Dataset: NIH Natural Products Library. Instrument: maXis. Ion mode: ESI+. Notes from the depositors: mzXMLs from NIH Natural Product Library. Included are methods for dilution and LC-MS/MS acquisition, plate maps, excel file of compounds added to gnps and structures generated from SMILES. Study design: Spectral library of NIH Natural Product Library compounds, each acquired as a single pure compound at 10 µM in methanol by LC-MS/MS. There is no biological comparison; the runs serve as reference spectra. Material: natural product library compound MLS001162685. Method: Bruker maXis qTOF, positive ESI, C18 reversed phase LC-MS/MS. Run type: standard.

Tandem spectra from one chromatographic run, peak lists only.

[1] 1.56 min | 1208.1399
135.002 (31), 276.798 (28), 287.152 (100), 289.152 (31), 432.729 (4), 807.693 (28), 881.598 (23), 885.598 (9), 942.178 (4), 1100.500 (22)

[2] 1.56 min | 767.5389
156.953 (28), 194.232 (33), 233.168 (24), 271.180 (100), 272.185 (23), 274.881 (16), 327.982 (23), 342.002 (35), 342.787 (24), 742.251 (16)

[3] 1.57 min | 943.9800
138.064 (56), 191.069 (100), 310.120 (56), 386.422 (65), 544.693 (56), 558.873 (69), 620.845 (77), 632.388 (79), 680.648 (54), 936.036 (48)

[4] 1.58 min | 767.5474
271.176 (100), 272.185 (41), 454.059 (47), 470.733 (29), 509.033 (42), 518.774 (25), 548.830 (18), 596.778 (27), 638.112 (33)

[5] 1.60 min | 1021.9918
332.946 (38), 564.732 (36), 604.719 (29), 642.760 (45), 692.695 (34), 725.789 (31), 731.112 (34), 902.020 (31), 943.994 (100), 944.990 (35)

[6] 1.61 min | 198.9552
96.939 (24), 101.952 (27), 102.949 (39), 120.944 (32), 132.942 (30), 156.965 (100), 157.965 (32), 174.977 (36), 176.975 (24)

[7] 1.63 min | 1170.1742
240.056 (29), 242.979 (36), 248.247 (24), 249.197 (100), 250.198 (54), 637.885 (18), 761.960 (26), 782.740 (23), 818.624 (17), 981.750 (29)

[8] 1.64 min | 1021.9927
133.984 (73), 154.091 (39), 201.057 (37), 661.290 (44), 675.756 (51), 678.713 (37), 706.959 (46), 942.472 (44), 943.984 (100), 944.080 (39)

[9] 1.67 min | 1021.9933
598.769 (32), 618.225 (25), 671.045 (34), 840.095 (31), 851.724 (36), 914.973 (25), 943.983 (100), 944.973 (44), 945.011 (72), 945.217 (29)

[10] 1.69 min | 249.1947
95.086 (12), 118.066 (16), 123.935 (28), 124.945 (23), 152.148 (25), 178.127 (24), 249.198 (100)

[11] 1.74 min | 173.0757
97.953 (40), 120.952 (40), 122.884 (22), 138.950 (69), 140.946 (35), 156.963 (100), 170.865 (5)

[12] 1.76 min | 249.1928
134.902 (100), 134.974 (78), 136.109 (65), 201.880 (9), 218.164 (85)

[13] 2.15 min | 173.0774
99.315 (5), 109.178 (43), 116.935 (40), 131.530 (54), 156.965 (100)

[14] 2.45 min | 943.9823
369.900 (76), 402.118 (100), 450.951 (52), 500.580 (81), 502.764 (59), 609.504 (56), 658.793 (54), 799.595 (59), 864.285 (63), 921.948 (57)

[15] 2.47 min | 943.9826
107.965 (37), 382.009 (27), 451.987 (36), 555.737 (24), 715.742 (31), 728.745 (30), 735.676 (26), 754.883 (27), 789.346 (35), 943.993 (100)

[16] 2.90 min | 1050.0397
129.054 (100), 191.997 (34), 664.723 (32), 749.819 (30), 761.054 (28), 892.891 (27), 926.966 (40), 979.855 (36), 1005.956 (27), 1023.944 (43)

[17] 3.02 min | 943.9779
176.045 (32), 181.052 (53), 258.054 (31), 413.238 (35), 528.799 (34), 720.709 (36), 738.817 (38), 816.830 (36), 835.744 (41), 943.982 (100)

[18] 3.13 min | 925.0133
247.930 (9), 431.955 (6), 453.947 (6), 657.972 (6), 677.968 (10), 789.990 (7), 791.012 (10), 922.012 (100), 923.008 (29), 925.017 (6)

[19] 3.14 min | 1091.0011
170.027 (42), 171.024 (43), 171.068 (49), 171.105 (38), 413.230 (58), 491.922 (38), 732.760 (39), 737.909 (43), 944.012 (100), 947.764 (45)

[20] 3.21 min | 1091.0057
167.113 (32), 170.022 (28), 172.100 (40), 226.958 (30), 466.020 (28), 510.830 (37), 564.003 (32), 677.618 (28), 837.850 (30), 943.998 (100)

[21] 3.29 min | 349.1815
113.085 (22), 200.141 (26), 231.893 (16), 265.233 (11), 285.909 (26), 345.391 (9), 349.185 (100)

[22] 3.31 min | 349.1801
151.053 (27), 185.051 (23), 232.952 (20), 265.729 (3), 349.182 (100)

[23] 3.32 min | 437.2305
191.102 (38), 202.986 (29), 220.046 (40), 242.926 (50), 248.950 (29), 261.139 (33), 316.896 (38), 324.176 (33), 435.229 (34), 437.230 (100)

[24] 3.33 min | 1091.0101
155.093 (16), 170.022 (100), 172.064 (15), 203.852 (17), 263.095 (17), 514.905 (14), 672.582 (15), 873.097 (18), 943.978 (32), 944.987 (17)

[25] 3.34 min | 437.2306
109.064 (61), 150.928 (81), 170.021 (100), 204.981 (63), 211.825 (64), 220.105 (55), 227.147 (63), 266.989 (55), 313.205 (56), 335.121 (64)

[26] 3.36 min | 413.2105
129.901 (40), 157.095 (42), 179.068 (50), 217.042 (32), 283.152 (34), 306.956 (31), 309.139 (73), 310.137 (40), 411.157 (35), 413.214 (100)

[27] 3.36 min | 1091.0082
170.023 (62), 171.102 (44), 476.789 (33), 606.306 (32), 722.147 (39), 836.464 (46), 879.968 (33), 943.986 (82), 944.989 (100), 945.987 (41)

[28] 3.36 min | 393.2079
133.101 (17), 149.023 (17), 149.041 (22), 150.037 (14), 175.145 (16), 221.940 (21), 286.080 (18), 384.273 (22), 391.198 (18), 393.213 (100)

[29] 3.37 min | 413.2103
95.092 (32), 107.090 (36), 135.120 (35), 140.975 (30), 177.007 (28), 180.087 (27), 243.044 (36), 259.007 (38), 285.135 (30), 413.207 (100)

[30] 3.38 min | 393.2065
140.968 (14), 143.053 (14), 149.034 (20), 157.073 (10), 265.022 (9), 273.941 (17), 304.745 (10), 347.201 (10), 359.921 (11), 393.208 (100)

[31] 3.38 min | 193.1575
106.066 (100), 107.069 (32), 126.053 (41), 134.062 (91), 135.062 (42), 147.116 (33), 148.073 (39), 164.076 (33), 180.076 (42), 181.074 (37)

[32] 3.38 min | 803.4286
174.900 (21), 175.029 (23), 395.378 (23), 412.170 (27), 412.207 (21), 413.217 (100), 413.914 (23), 414.212 (26), 414.250 (26), 712.175 (21)

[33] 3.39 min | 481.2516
107.965 (100), 148.954 (11), 221.036 (72), 241.031 (57), 284.077 (74), 313.138 (77), 318.059 (100), 413.205 (72), 476.463 (79)

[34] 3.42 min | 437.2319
102.093 (67), 158.969 (100), 214.009 (62), 244.069 (86), 266.921 (76), 289.040 (59), 310.127 (59), 331.211 (59), 345.075 (60), 349.166 (60)

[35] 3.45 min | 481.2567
152.940 (17), 177.103 (11), 221.946 (17), 319.865 (12), 393.220 (13), 440.490 (16), 440.807 (13), 451.671 (14), 454.488 (11), 481.262 (100)

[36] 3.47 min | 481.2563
179.940 (10), 263.053 (9), 279.081 (10), 283.883 (12), 319.861 (9), 320.998 (12), 341.230 (9), 346.852 (10), 383.938 (13), 481.263 (100)

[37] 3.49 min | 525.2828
255.105 (18), 328.818 (15), 330.032 (14), 342.926 (14), 346.830 (16), 382.007 (13), 388.808 (17), 480.014 (14), 483.443 (15), 525.288 (100)

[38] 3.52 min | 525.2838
214.111 (21), 274.924 (20), 348.667 (27), 377.889 (20), 381.345 (33), 387.220 (27), 428.838 (22), 467.422 (20), 501.775 (21), 525.291 (100)

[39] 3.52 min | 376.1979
185.959 (27), 190.121 (24), 201.079 (30), 238.965 (26), 264.125 (25), 277.003 (35), 277.139 (26), 277.965 (26), 325.884 (25), 376.198 (100)

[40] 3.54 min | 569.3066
133.165 (87), 152.945 (100), 154.071 (97), 156.072 (73), 172.158 (84), 180.106 (82), 232.102 (73), 272.931 (71), 376.162 (73), 556.738 (69)

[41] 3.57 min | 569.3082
107.969 (78), 133.979 (86), 233.071 (100), 250.057 (76), 291.183 (78), 316.999 (84), 330.880 (82), 361.115 (96), 428.855 (94), 552.249 (76)

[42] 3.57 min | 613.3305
218.923 (84), 281.087 (51), 296.046 (71), 308.073 (57), 360.847 (92), 377.186 (65), 443.875 (57), 489.044 (65), 534.495 (55), 610.170 (100)

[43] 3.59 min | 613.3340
216.032 (63), 260.917 (91), 285.794 (63), 294.972 (98), 383.205 (61), 386.990 (100), 422.841 (68), 437.229 (68), 453.851 (58), 562.685 (72)

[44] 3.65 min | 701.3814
292.914 (64), 298.885 (60), 355.149 (83), 422.960 (100), 424.977 (58), 442.484 (91), 445.042 (58), 482.919 (60), 521.066 (75), 604.049 (66)

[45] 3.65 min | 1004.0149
107.965 (24), 175.032 (25), 438.266 (34), 699.664 (26), 781.705 (22), 810.705 (23), 811.691 (37), 834.888 (24), 841.907 (24), 943.981 (100)

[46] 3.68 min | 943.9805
158.967 (85), 240.074 (98), 393.185 (83), 429.172 (79), 485.104 (81), 516.871 (81), 547.861 (71), 608.823 (100), 734.630 (94), 936.767 (94)

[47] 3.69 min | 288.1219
105.075 (17), 134.104 (15), 147.077 (14), 150.992 (21), 161.061 (23), 189.055 (100), 190.057 (32), 203.073 (26), 249.051 (14), 270.798 (18)

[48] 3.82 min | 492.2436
244.969 (59), 289.034 (67), 309.118 (61), 310.108 (85), 311.110 (100), 324.011 (59), 329.866 (68), 364.915 (63), 366.052 (72), 393.991 (73)

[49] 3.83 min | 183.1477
97.971 (41), 97.992 (100), 166.009 (14), 174.993 (26)

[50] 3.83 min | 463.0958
173.131 (82), 197.998 (70), 238.000 (70), 241.038 (67), 275.122 (59), 310.102 (100), 328.173 (61), 345.094 (61), 389.074 (87), 430.876 (83)

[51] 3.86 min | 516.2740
102.065 (35), 149.022 (29), 171.032 (26), 172.093 (37), 227.093 (32), 271.716 (27), 372.078 (26), 480.032 (44), 511.114 (27), 516.281 (100)

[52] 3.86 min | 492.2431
107.981 (23), 171.120 (30), 225.007 (26), 262.066 (24), 276.994 (19), 300.918 (23), 310.108 (100), 311.117 (23), 312.114 (21), 330.145 (25)

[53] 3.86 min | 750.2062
311.106 (37), 393.979 (26), 424.739 (25), 435.927 (25), 463.103 (100), 465.104 (72), 466.107 (37), 552.109 (28), 646.981 (28), 736.909 (23)

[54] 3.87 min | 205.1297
104.997 (38), 105.065 (43), 129.065 (46), 161.001 (42), 161.082 (51), 172.988 (83), 175.075 (49), 176.918 (42), 189.058 (100), 197.025 (52)

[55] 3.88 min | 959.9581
310.113 (100), 311.116 (38), 326.093 (37), 389.074 (38), 421.064 (35), 427.837 (46), 453.657 (39), 459.078 (34), 709.883 (44), 933.932 (39)

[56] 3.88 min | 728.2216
191.116 (64), 192.130 (28), 223.013 (42), 224.023 (29), 251.011 (27), 310.108 (50), 332.083 (28), 441.121 (100), 442.130 (42), 443.127 (44)

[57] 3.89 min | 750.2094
310.104 (41), 315.092 (22), 460.124 (22), 463.107 (100), 464.103 (25), 465.109 (49), 466.116 (34), 526.985 (19), 573.097 (21), 575.114 (22)

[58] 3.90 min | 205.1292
96.014 (43), 120.959 (67), 148.086 (51), 151.011 (45), 173.003 (42), 174.044 (46), 189.057 (100), 190.065 (44), 191.008 (82), 197.008 (52)

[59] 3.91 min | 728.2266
191.118 (45), 223.020 (46), 223.949 (27), 225.010 (50), 249.045 (26), 251.003 (37), 441.121 (100), 442.123 (47), 443.117 (35), 463.118 (27)

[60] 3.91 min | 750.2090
257.032 (15), 307.103 (13), 310.103 (33), 352.973 (23), 459.117 (12), 463.105 (100), 464.111 (37), 465.101 (22), 485.065 (16), 592.057 (12)
